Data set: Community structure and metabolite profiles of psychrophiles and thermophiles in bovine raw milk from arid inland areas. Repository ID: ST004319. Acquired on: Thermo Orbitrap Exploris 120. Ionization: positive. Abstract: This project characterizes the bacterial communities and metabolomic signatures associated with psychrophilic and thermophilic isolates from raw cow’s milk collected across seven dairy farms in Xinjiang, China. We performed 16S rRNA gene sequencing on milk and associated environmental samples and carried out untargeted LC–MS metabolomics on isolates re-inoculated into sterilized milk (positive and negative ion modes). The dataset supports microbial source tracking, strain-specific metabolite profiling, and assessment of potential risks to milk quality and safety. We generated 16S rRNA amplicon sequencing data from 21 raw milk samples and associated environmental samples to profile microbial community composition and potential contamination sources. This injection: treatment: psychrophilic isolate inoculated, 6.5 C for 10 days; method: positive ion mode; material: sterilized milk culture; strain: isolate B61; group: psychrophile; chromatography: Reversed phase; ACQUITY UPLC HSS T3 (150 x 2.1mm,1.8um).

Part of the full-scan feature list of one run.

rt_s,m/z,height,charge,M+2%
391,356.2226,1.3e5,-,-
391,178.9910,1.0e5,-,-
391,215.1258,8.7e4,-,-
391,385.2192,8.1e4,-,-
391,553.5113,6.6e4,-,-
391,372.3479,2.1e5,-,-
391,367.3369,1.0e5,-,-
391,354.3004,7.5e4,-,-
391,389.2328,7.1e4,-,-
391,644.4949,6.9e4,-,-
391,395.3322,9.6e4,-,-
391,863.0221,8.5e4,-,-
391,720.5451,8.1e4,-,-
391,424.3642,7.8e4,-,-
391,427.3574,7.3e4,-,-
391,109.1013,7.2e4,-,-
392,385.8353,1.3e5,-,-
392,260.2014,1.2e5,-,-
392,740.5218,1.0e5,-,-
392,911.5567,1.0e5,-,-
392,721.5104,9.2e4,-,-
392,939.7854,8.8e4,-,-
392,449.3121,7.5e4,-,-
392,812.6146,1.1e5,-,-
392,471.2945,9.9e4,-,-
392,559.4571,9.7e4,-,-
392,422.3999,9.1e4,-,-
392,288.2538,8.4e4,-,-
392,226.9519,7.7e4,-,-
392,587.5045,7.2e4,-,-
392,408.3534,6.8e4,-,-
392,231.1245,9.2e4,-,-
392,140.0683,6.7e4,-,-
392,750.4080,6.5e4,-,-
392,410.3188,2.8e5,-,-
392,229.1590,2.0e5,-,-
392,396.4208,1.9e5,-,-
392,354.2067,1.6e5,-,-
392,446.3302,1.1e5,-,-
392,914.7807,8.1e4,-,-
393,474.4342,2.5e5,-,-
393,574.4919,2.2e5,-,-
393,253.2165,1.4e5,-,-
393,281.2479,1.1e5,-,-
393,272.2305,7.9e4,-,-
393,670.1762,7.4e4,-,-
393,714.2341,6.7e4,-,-
393,549.3115,1.6e5,-,-
393,193.1226,1.1e5,-,-
393,722.4811,1.0e5,-,-
393,277.2165,9.7e4,-,-
393,460.4188,8.4e4,-,-
393,445.3682,8.2e4,-,-
393,847.0193,7.7e4,-,-
393,628.4998,7.1e4,-,-
393,413.3787,3.9e5,-,-
393,407.1860,2.4e5,1,-
393,545.1505,2.3e5,1,-
393,203.1797,2.0e5,-,-
393,354.4101,1.9e5,-,-
393,447.0999,1.7e5,-,-
393,410.4365,1.4e5,-,-
393,371.3168,1.1e5,-,-
393,920.7403,1.0e5,-,-
393,364.7057,8.3e4,-,-
393,680.4430,7.7e4,-,-
394,273.0786,2.0e5,-,-
394,429.0893,1.8e5,-,-
394,212.0532,1.5e5,-,-
394,209.1540,1.5e5,-,-
394,487.0932,1.3e5,-,-
394,431.3882,1.2e5,-,-
394,713.2362,1.1e5,-,-
394,362.3059,1.0e5,-,-
394,891.5806,1.0e5,-,-
394,394.3536,5.9e4,-,-
394,325.2169,1.8e5,-,-
394,520.4219,1.2e5,-,-
394,298.2746,1.0e5,-,-
394,851.2139,8.6e4,-,-
394,436.2831,8.5e4,-,-
394,340.2849,7.6e4,-,-
394,878.4030,4.5e5,1,-
394,396.2904,1.5e5,-,-
394,781.5599,1.1e5,-,-
394,263.2373,1.1e5,-,-
394,487.3611,7.9e4,-,-
394,424.3638,6.1e4,-,-
394,248.1706,6.0e4,-,-
395,306.2797,1.4e5,-,-
395,906.4346,1.3e5,-,-
395,584.4742,1.2e5,-,-
395,711.5220,1.2e5,-,-
395,108.0808,7.0e4,-,-
395,399.3465,1.3e5,-,-
395,540.4479,1.0e5,-,-
395,743.1946,8.9e4,-,-
395,926.7091,7.8e4,-,-
395,360.2905,1.6e5,-,-
395,688.4497,7.1e4,-,-
